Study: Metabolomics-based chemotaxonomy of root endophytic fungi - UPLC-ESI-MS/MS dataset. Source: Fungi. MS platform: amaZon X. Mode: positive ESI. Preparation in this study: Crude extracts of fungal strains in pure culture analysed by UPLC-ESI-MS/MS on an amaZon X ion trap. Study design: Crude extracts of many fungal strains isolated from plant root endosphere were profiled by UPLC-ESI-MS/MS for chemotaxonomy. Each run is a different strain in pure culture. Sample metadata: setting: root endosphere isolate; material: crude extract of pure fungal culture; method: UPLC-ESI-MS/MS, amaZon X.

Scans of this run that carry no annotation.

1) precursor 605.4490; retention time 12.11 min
- 561.258; 1000
- 587.224; 411
- 517.234; 405
- 543.222; 293
- 562.216; 266
- 518.232; 129
- 588.213; 106
- 367.102; 102
- 313.045; 97
- 544.198; 95

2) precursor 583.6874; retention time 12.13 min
- 537.256; 1000
- 539.217; 736
- 547.198; 392
- 538.213; 312
- 540.205; 285
- 425.081; 245
- 565.233; 153
- 548.140; 120
- 566.198; 72
- 426.107; 59

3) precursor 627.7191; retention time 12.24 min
- 315.013; 1000
- 335.055; 300
- 315.990; 115
- 537.154; 76
- 336.085; 47
- 583.252; 46
- 331.024; 43
- 609.367; 42
- 426.028; 39
- 412.987; 30

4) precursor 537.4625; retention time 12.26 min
- 519.157; 1000
- 244.994; 614
- 520.214; 232
- 475.158; 198
- 247.041; 153
- 517.248; 126
- 314.937; 120
- 343.055; 115
- 246.061; 110
- 491.120; 80

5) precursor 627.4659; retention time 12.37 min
- 315.013; 1000
- 335.057; 346
- 316.059; 154
- 336.062; 42
- 330.943; 29
- 607.260; 29
- 609.334; 20

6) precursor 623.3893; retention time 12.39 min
- 576.098; 1000
- 411.052; 383
- 314.998; 296
- 577.203; 232
- 575.171; 162
- 331.005; 150
- 603.177; 136
- 276.026; 134
- 275.020; 126
- 412.022; 126

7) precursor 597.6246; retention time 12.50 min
- 553.251; 1000
- 554.221; 363
- 439.117; 266
- 440.127; 61
- 555.220; 49

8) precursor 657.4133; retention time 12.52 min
- 575.097; 1000
- 576.053; 787
- 575.574; 251
- 574.616; 239
- 275.044; 141
- 577.119; 125
- 574.174; 111
- 576.220; 106
- 275.943; 76
- 416.929; 56

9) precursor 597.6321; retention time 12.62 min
- 439.076; 1000
- 553.243; 598
- 440.071; 256
- 554.210; 222
- 315.047; 113
- 441.081; 43
- 357.976; 36
- 555.206; 35

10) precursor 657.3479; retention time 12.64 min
- 576.066; 1000
- 574.980; 996
- 573.099; 722
- 427.058; 335
- 575.259; 319
- 574.650; 287
- 574.076; 279
- 598.146; 209
- 314.897; 168
- 274.935; 153

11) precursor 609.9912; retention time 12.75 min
- 315.010; 1000
- 315.985; 154
- 317.097; 105
- 567.245; 46
- 318.148; 25

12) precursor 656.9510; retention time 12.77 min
- 566.210; 1000
- 427.047; 504
- 568.287; 474
- 573.023; 452
- 574.993; 415
- 528.121; 380
- 315.042; 317
- 552.172; 291
- 598.200; 278
- 572.060; 265

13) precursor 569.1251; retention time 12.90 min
- 315.017; 1000
- 315.977; 239
- 397.032; 113
- 413.039; 70
- 398.048; 43
- 274.972; 38
- 368.999; 34
- 277.019; 32
- 551.090; 28
- 316.976; 23

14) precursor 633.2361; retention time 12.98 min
- 601.229; 1000
- 602.222; 400
- 275.039; 113
- 292.973; 69
- 277.076; 63
- 631.397; 60
- 295.012; 48
- 336.921; 48
- 615.247; 36
- 499.228; 33

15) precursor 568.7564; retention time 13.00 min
- 387.100; 1000
- 341.193; 769
- 388.081; 575
- 342.168; 176
- 315.018; 173
- 389.040; 100
- 415.074; 94
- 507.155; 89
- 397.036; 70
- 369.100; 66

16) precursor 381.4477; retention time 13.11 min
- 337.240; 1000
- 170.022; 669
- 212.150; 582
- 251.022; 522
- 310.897; 466
- 266.115; 458
- 309.072; 330
- 351.052; 330
- 150.928; 316
- 255.209; 211

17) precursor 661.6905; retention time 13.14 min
- 547.303; 1000
- 545.232; 854
- 325.007; 715
- 546.254; 406
- 578.945; 234
- 377.024; 217
- 548.180; 158
- 337.101; 138
- 422.318; 135
- 406.890; 120

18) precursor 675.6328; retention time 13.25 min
- 315.003; 1000
- 589.252; 457
- 383.005; 330
- 316.016; 158
- 590.265; 104
- 545.197; 54
- 384.026; 54

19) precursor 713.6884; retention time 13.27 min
- 401.026; 1000
- 335.111; 327
- 402.021; 231
- 668.413; 200
- 497.099; 142
- 431.077; 103
- 696.394; 89
- 487.090; 80
- 403.013; 76
- 695.376; 60

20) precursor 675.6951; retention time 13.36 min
- 315.021; 1000
- 589.232; 564
- 383.038; 435
- 316.072; 206
- 384.072; 132
- 393.158; 89
- 573.314; 82
- 545.130; 75
- 590.089; 72
- 597.300; 70

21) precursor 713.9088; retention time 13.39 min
- 401.055; 1000
- 431.067; 316
- 314.999; 312
- 693.404; 246
- 665.342; 229
- 695.270; 206
- 419.064; 206
- 667.209; 198
- 375.002; 198
- 601.246; 167

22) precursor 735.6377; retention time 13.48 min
- 443.012; 1000
- 314.993; 731
- 443.990; 190
- 463.110; 101
- 315.974; 94
- 623.222; 64
- 673.333; 61
- 651.406; 55
- 619.270; 45
- 621.153; 41

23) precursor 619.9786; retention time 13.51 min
- 309.246; 1000
- 320.106; 829
- 617.432; 788
- 537.093; 712
- 538.205; 563
- 321.008; 499
- 601.312; 394
- 603.348; 310
- 445.116; 309
- 599.365; 281

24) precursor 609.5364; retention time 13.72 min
- 315.056; 1000
- 525.079; 366
- 590.314; 222
- 525.359; 177
- 563.330; 169
- 316.095; 160
- 399.106; 149
- 591.260; 142
- 427.202; 140
- 465.178; 113

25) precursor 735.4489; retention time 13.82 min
- 463.132; 1000
- 623.216; 686
- 507.082; 357
- 315.010; 323
- 464.083; 287
- 441.114; 129
- 551.295; 95
- 508.084; 69
- 316.010; 68
- 622.713; 64

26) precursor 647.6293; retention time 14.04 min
- 419.000; 1000
- 513.213; 880
- 645.416; 303
- 514.228; 281
- 463.145; 264
- 419.964; 233
- 262.932; 230
- 559.191; 156
- 519.129; 123
- 515.258; 95

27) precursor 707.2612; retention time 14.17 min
- 705.508; 1000
- 637.192; 743
- 625.331; 531
- 689.470; 433
- 283.078; 381
- 623.376; 368
- 607.388; 359
- 626.195; 332
- 557.209; 294
- 314.904; 289

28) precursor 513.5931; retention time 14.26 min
- 431.004; 1000
- 387.019; 779
- 432.995; 412
- 497.240; 315
- 327.073; 315
- 497.748; 250
- 496.284; 230
- 452.977; 201
- 451.357; 195
- 330.888; 188

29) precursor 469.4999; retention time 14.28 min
- 283.004; 1000
- 270.130; 738
- 411.241; 583
- 366.963; 516
- 312.227; 479
- 351.959; 445
- 452.291; 322
- 451.290; 314
- 364.928; 307
- 322.959; 304

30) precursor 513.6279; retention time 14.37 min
- 430.984; 1000
- 497.450; 753
- 386.962; 743
- 431.890; 413
- 498.309; 356
- 449.892; 343
- 327.045; 305
- 304.892; 260
- 468.931; 248
- 330.927; 243
